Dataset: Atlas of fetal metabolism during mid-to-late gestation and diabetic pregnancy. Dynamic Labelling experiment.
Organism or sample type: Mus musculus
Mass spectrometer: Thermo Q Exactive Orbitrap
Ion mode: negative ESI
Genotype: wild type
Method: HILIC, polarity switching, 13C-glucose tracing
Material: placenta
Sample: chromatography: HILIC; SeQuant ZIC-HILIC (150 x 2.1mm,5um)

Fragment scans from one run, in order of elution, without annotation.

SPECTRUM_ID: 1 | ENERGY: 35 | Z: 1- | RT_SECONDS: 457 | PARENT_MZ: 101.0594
{55.371, 37%} {59.012, 57%} {59.984, 34%} {61.423, 33%} {63.477, 30%} {74.102, 36%} {89.401, 43%} {91.186, 100%}

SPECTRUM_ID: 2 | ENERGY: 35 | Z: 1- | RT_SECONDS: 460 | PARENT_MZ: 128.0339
{52.998, 1%} {79.956, 5%} {82.028, 4%} {100.987, 3%} {128.034, 100%}

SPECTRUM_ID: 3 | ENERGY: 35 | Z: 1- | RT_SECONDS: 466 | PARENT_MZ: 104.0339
{60.008, 2%} {72.008, 100%} {74.023, 91%} {85.073, 1%} {104.034, 60%}

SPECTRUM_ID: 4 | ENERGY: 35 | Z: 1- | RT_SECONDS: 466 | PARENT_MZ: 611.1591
{79.956, 2%} {80.964, 2%} {124.006, 3%} {166.017, 100%} {286.060, 5%}

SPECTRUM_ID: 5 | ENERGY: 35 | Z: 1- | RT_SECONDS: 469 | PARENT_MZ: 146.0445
{85.028, 1%} {102.055, 100%} {128.034, 49%} {146.044, 41%}

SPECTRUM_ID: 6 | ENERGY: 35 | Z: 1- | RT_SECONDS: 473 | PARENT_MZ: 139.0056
{73.028, 64%} {78.958, 100%} {86.039, 4%} {89.026, 3%} {103.853, 4%} {131.070, 3%}

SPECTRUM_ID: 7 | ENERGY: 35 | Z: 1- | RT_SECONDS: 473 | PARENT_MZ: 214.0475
{78.958, 65%} {140.010, 100%} {152.994, 22%} {171.004, 2%} {214.048, 36%}

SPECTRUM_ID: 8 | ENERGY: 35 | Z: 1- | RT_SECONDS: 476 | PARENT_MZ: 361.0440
{79.894, 36%} {79.907, 32%} {84.050, 35%} {125.840, 33%} {162.909, 36%} {213.020, 38%} {265.990, 100%}

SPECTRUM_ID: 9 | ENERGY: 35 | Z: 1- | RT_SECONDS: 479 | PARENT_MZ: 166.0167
{68.994, 74%} {79.956, 100%} {80.955, 17%} {80.964, 46%} {81.963, 6%} {82.023, 4%} {89.870, 4%} {123.055, 8%} {124.014, 7%} {136.006, 9%}
{137.009, 17%} {139.024, 6%}

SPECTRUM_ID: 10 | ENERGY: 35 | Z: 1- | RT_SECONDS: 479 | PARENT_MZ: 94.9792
{76.969, 100%} {94.979, 55%}

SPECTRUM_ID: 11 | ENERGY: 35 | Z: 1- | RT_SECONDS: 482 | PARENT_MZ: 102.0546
{91.187, 1%} {102.055, 100%}

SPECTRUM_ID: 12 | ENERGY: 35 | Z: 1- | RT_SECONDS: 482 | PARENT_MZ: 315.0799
{102.055, 19%} {124.006, 1%} {128.034, 24%} {146.044, 100%} {168.027, 34%} {271.051, 1%}

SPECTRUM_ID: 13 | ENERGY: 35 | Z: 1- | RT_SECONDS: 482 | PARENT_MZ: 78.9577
{62.963, 1%} {78.958, 100%}

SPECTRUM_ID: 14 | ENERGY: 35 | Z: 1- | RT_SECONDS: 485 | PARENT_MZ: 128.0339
{82.028, 3%} {82.248, 1%} {89.971, 1%} {128.034, 100%}

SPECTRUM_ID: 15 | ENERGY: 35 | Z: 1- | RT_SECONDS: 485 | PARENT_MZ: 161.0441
{59.074, 22%} {96.965, 100%} {101.023, 33%} {119.049, 57%}

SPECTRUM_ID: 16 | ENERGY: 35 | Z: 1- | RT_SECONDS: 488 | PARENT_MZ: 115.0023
{59.013, 3%} {71.012, 100%} {71.049, 6%} {72.016, 6%} {78.957, 1%} {87.007, 3%} {115.002, 14%}

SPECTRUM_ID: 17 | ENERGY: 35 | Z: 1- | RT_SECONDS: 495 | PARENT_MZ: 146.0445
{74.024, 1%} {85.028, 2%} {102.055, 100%} {128.034, 54%} {146.044, 38%}

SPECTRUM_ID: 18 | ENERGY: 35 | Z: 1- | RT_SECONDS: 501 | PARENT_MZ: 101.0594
{52.984, 81%} {76.827, 79%} {78.141, 100%} {80.352, 79%}

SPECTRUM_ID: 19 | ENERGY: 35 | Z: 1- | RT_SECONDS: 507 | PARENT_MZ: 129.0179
{59.012, 18%} {85.064, 16%} {87.044, 100%} {114.018, 18%}

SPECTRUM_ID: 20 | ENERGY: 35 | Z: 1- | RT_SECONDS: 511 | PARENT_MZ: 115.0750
{59.012, 6%} {71.012, 38%} {71.049, 24%} {97.029, 5%} {115.075, 100%}

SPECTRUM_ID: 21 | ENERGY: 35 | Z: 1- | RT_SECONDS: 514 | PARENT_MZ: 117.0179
{73.028, 100%} {99.007, 9%} {99.924, 1%} {117.018, 27%}

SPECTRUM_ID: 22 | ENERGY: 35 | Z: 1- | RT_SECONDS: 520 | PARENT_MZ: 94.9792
{76.969, 100%} {94.979, 53%}

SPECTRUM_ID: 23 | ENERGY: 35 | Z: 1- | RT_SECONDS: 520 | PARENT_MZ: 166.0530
{79.956, 38%} {80.964, 4%} {122.031, 1%} {166.053, 100%}

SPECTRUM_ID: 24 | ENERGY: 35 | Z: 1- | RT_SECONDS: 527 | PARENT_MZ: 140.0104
{78.958, 100%} {140.010, 7%}

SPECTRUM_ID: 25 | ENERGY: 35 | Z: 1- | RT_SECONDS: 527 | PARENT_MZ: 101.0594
{55.934, 36%} {57.033, 59%} {59.012, 100%} {59.127, 36%} {60.357, 32%} {64.379, 37%} {73.556, 41%}

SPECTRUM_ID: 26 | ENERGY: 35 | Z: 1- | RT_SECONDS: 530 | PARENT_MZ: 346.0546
{78.958, 100%} {92.024, 2%} {96.968, 45%} {135.030, 23%} {138.979, 3%} {150.979, 7%} {192.988, 2%} {211.001, 4%} {283.909, 2%}

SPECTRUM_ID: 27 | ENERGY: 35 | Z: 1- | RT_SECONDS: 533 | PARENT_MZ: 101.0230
{54.979, 4%} {56.994, 8%} {57.033, 10%} {65.997, 4%} {68.997, 6%} {71.012, 11%} {73.028, 14%} {101.023, 100%}

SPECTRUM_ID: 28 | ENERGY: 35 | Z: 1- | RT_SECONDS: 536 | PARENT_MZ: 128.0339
{57.986, 2%} {79.956, 9%} {82.028, 4%} {128.034, 100%}

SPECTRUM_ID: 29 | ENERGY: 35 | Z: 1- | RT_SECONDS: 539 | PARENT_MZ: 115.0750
{59.012, 9%} {71.012, 93%} {71.049, 22%} {115.075, 100%}

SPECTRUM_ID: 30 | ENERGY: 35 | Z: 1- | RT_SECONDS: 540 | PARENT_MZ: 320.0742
{51.053, 2%} {78.958, 100%} {96.968, 39%} {110.035, 5%} {138.979, 7%} {150.978, 3%} {171.149, 3%} {210.998, 3%} {303.953, 3%}

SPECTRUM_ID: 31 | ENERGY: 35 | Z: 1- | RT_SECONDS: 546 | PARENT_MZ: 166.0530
{79.956, 36%} {80.964, 3%} {166.053, 100%}

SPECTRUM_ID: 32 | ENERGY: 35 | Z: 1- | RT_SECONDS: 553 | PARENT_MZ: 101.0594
{51.523, 59%} {59.012, 93%} {79.659, 71%} {83.267, 68%} {91.183, 100%}

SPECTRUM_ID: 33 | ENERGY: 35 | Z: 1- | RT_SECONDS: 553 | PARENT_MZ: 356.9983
{50.050, 2%} {78.958, 38%} {96.968, 100%} {138.979, 9%} {168.989, 6%} {236.902, 18%} {258.885, 11%} {259.022, 18%} {276.897, 3%} {320.840, 10%}
{336.240, 3%}

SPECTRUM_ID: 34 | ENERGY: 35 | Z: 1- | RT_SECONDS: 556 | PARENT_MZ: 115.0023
{71.012, 100%} {85.992, 1%} {115.002, 11%}

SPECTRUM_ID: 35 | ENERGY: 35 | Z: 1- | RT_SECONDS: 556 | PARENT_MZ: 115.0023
{60.992, 8%} {71.012, 20%} {73.017, 16%} {73.028, 100%} {90.971, 5%} {99.007, 6%} {99.924, 15%}

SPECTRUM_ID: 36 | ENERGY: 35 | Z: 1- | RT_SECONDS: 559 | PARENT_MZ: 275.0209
{71.012, 8%} {78.958, 15%} {112.893, 3%} {115.002, 64%} {154.994, 5%} {159.009, 100%} {275.021, 40%}

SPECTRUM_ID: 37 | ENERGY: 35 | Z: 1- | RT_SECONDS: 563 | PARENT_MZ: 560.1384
{59.012, 4%} {89.023, 9%} {96.008, 26%} {96.959, 19%} {99.055, 5%} {101.023, 6%} {111.055, 4%} {113.034, 100%} {153.066, 10%} {163.060, 7%}
{179.045, 27%} {196.072, 95%} {197.055, 16%} {205.071, 12%} {214.082, 79%} {225.007, 57%} {285.029, 16%} {345.049, 27%} {348.130, 11%} {445.112, 8%}
{462.174, 6%} {543.112, 5%}

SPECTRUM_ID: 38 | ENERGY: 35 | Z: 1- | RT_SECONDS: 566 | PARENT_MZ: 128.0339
{60.067, 2%} {79.956, 16%} {82.029, 4%} {84.044, 3%} {128.034, 100%}

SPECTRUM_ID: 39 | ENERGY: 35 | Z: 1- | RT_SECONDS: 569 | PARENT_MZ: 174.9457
{78.958, 100%} {78.978, 1%} {87.028, 1%} {105.017, 1%} {158.924, 25%}

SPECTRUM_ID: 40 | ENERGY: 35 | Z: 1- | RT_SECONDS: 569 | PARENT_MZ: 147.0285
{85.028, 33%} {87.008, 69%} {101.023, 34%} {110.112, 23%} {116.864, 25%} {127.882, 24%} {129.018, 31%} {147.028, 100%}

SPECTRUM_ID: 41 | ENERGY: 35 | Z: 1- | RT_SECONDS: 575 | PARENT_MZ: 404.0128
{78.958, 43%} {79.010, 2%} {79.956, 6%} {96.968, 3%} {106.980, 4%} {111.019, 7%} {112.022, 7%} {112.130, 2%} {124.006, 100%} {147.993, 2%}
{152.001, 99%} {155.997, 2%} {158.924, 41%} {195.991, 10%} {241.011, 4%} {272.955, 5%} {273.959, 4%} {324.028, 3%} {385.990, 3%}

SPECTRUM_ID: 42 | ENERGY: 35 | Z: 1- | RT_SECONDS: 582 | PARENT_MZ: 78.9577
{62.963, 1%} {78.958, 100%}

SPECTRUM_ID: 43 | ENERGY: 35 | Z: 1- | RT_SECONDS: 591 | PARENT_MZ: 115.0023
{59.012, 10%} {71.012, 100%} {71.049, 44%} {115.002, 16%}

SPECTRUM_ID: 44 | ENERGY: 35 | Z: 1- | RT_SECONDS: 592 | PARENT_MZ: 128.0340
{50.984, 3%} {79.956, 21%} {82.028, 6%} {85.942, 3%} {128.034, 100%}

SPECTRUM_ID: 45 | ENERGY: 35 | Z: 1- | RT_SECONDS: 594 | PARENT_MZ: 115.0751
{59.012, 5%} {71.012, 67%} {71.049, 29%} {115.075, 100%}

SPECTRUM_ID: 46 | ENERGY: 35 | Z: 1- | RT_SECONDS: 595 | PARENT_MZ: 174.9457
{78.958, 100%} {128.995, 2%} {154.958, 5%} {158.924, 18%}

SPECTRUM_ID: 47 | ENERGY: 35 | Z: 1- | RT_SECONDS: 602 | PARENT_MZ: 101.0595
{56.719, 58%} {57.033, 76%} {67.391, 77%} {72.576, 68%} {96.713, 100%}

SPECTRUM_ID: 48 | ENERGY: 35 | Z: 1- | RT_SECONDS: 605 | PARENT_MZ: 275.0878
{78.958, 2%} {82.028, 2%} {84.044, 2%} {102.055, 23%} {109.076, 2%} {127.050, 7%} {128.034, 100%} {146.045, 73%} {151.087, 1%} {169.097, 4%}
{193.059, 2%} {195.076, 7%} {213.087, 2%} {239.067, 3%} {256.894, 2%} {257.077, 1%} {275.088, 1%}

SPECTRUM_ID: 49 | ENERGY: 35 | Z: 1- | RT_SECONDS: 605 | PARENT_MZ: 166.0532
{79.956, 37%} {80.964, 3%} {166.053, 100%}

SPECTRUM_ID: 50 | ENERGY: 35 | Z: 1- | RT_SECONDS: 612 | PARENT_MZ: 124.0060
{79.956, 39%} {87.049, 3%} {124.006, 100%}

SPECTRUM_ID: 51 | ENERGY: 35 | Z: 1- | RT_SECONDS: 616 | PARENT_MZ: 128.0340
{65.936, 2%} {79.956, 8%} {99.924, 3%} {128.034, 100%}

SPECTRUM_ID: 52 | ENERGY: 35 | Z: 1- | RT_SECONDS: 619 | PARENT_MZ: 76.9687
{59.966, 1%} {76.969, 100%}

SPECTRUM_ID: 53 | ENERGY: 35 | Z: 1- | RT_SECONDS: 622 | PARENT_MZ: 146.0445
{102.055, 100%} {128.034, 40%} {137.059, 6%} {146.044, 35%}

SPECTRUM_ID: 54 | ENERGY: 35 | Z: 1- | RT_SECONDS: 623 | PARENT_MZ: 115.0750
{56.939, 4%} {71.012, 54%} {71.049, 31%} {115.075, 100%}

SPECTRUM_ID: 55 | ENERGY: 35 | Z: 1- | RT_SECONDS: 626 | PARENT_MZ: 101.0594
{54.312, 57%} {59.013, 100%} {68.121, 73%} {77.033, 66%} {91.187, 91%}

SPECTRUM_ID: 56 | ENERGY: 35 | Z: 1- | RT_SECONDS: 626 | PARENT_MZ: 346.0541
{62.535, 25%} {68.329, 27%} {70.790, 21%} {78.958, 100%} {83.843, 25%} {90.830, 25%} {91.639, 23%} {103.794, 23%} {176.657, 24%} {178.484, 24%}
{191.548, 30%} {211.732, 26%} {259.402, 25%} {280.903, 30%}

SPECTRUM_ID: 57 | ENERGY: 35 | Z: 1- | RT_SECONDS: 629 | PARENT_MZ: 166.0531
{79.956, 36%} {80.964, 4%} {136.006, 1%} {166.053, 100%}

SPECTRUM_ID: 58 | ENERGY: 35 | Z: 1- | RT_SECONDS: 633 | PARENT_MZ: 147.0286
{55.063, 23%} {59.013, 26%} {80.957, 27%} {85.028, 30%} {87.007, 85%} {97.939, 23%} {104.954, 24%} {129.018, 45%} {147.028, 100%}

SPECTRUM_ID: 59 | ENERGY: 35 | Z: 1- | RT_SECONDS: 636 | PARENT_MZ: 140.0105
{53.978, 2%} {70.051, 2%} {70.071, 3%} {73.028, 23%} {78.958, 100%} {140.010, 14%}

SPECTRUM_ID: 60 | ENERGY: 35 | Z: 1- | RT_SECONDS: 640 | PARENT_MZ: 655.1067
{74.023, 22%} {100.003, 12%} {128.034, 82%} {143.045, 100%} {153.066, 16%} {160.006, 40%} {165.908, 11%} {167.044, 19%} {179.045, 23%} {210.088, 38%}
{236.065, 94%} {242.080, 11%} {254.078, 35%} {272.088, 43%} {294.070, 28%} {306.075, 23%} {316.052, 27%} {323.399, 11%} {326.041, 61%} {328.059, 83%}
{346.035, 11%} {482.993, 13%}
